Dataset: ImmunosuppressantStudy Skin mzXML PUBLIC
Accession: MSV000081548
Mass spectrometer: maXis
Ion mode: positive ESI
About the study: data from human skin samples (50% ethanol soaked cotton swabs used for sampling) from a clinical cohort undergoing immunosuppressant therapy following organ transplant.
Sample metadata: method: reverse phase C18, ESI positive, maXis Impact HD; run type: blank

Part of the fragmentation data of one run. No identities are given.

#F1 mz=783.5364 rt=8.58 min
> 87.0429 ... 100
> 88.0474 ... 55
> 89.0594 ... 38
> 117.0902 ... 41
> 175.1340 ... 44
> 203.1278 ... 58
> 204.1334 ... 45
> 261.1623 ... 43
> 359.2039 ... 43
> 475.2878 ... 49

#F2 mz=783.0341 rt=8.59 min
> 87.0447 ... 100
> 117.0905 ... 34
> 203.1292 ... 71
> 233.1766 ... 31
> 261.1734 ... 29
> 341.1901 ... 40
> 417.2440 ... 42
> 475.2922 ... 30
> 763.5142 ... 24
> 765.4194 ... 24

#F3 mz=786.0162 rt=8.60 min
> 87.0436 ... 15
> 203.1297 ... 8
> 204.1386 ... 7
> 341.1936 ... 6
> 342.2009 ... 4
> 417.2420 ... 5
> 533.3326 ... 5
> 762.5244 ... 7
> 765.4935 ... 5
> 786.0135 ... 100

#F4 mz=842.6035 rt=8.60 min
> 117.0914 ... 100
> 175.1322 ... 77
> 233.1750 ... 52
> 255.1586 ... 36
> 279.1216 ... 35
> 291.2194 ... 41
> 390.2636 ... 35
> 603.3760 ... 36
> 640.7294 ... 50
> 795.5948 ... 36

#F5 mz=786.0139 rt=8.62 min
> 87.0425 ... 18
> 88.0440 ... 7
> 117.0941 ... 5
> 203.1284 ... 9
> 204.1300 ... 6
> 261.1690 ... 5
> 360.2112 ... 5
> 650.4169 ... 5
> 763.0101 ... 5
> 786.0152 ... 100

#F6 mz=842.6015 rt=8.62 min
> 117.0909 ... 100
> 135.1049 ... 28
> 175.1336 ... 76
> 186.1086 ... 34
> 233.1759 ... 47
> 234.1746 ... 31
> 389.2477 ... 61
> 390.2531 ... 29
> 427.2870 ... 31
> 677.4518 ... 34

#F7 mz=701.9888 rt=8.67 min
> 87.0505 ... 39
> 157.1235 ... 100
> 175.1290 ... 60
> 295.1851 ... 59
> 355.0664 ... 56
> 644.7728 ... 39
> 681.4665 ... 50
> 698.4572 ... 60
> 698.9426 ... 80
> 699.4860 ... 48

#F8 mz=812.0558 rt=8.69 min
> 87.0419 ... 100
> 88.0643 ... 33
> 203.1278 ... 59
> 233.1741 ... 32
> 255.1514 ... 37
> 261.1728 ... 42
> 319.2037 ... 36
> 417.2528 ... 38
> 430.3083 ... 48
> 786.0295 ... 34

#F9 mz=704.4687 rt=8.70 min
> 157.1206 ... 13
> 215.1588 ... 10
> 331.2550 ... 11
> 353.2296 ... 13
> 355.0771 ... 13
> 371.2393 ... 13
> 429.0782 ... 11
> 469.3167 ... 11
> 594.9059 ... 10
> 704.4681 ... 100

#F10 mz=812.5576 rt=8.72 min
> 87.0430 ... 100
> 117.0898 ... 35
> 200.1203 ... 19
> 203.1261 ... 39
> 233.1697 ... 22
> 261.1710 ... 35
> 262.1693 ... 15
> 288.1827 ... 16
> 341.1939 ... 32
> 515.3276 ... 17

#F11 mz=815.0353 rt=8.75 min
> 87.0434 ... 27
> 145.0841 ... 5
> 146.0879 ... 4
> 203.1298 ... 11
> 261.1716 ... 7
> 341.1861 ... 10
> 649.4163 ... 5
> 765.5001 ... 5
> 812.0634 ... 5
> 815.0371 ... 100

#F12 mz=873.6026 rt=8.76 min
> 117.0913 ... 32
> 186.1224 ... 16
> 233.0243 ... 11
> 233.1731 ... 25
> 291.2198 ... 19
> 331.2068 ... 11
> 389.1763 ... 10
> 447.2935 ... 19
> 795.5407 ... 13
> 873.5997 ... 100
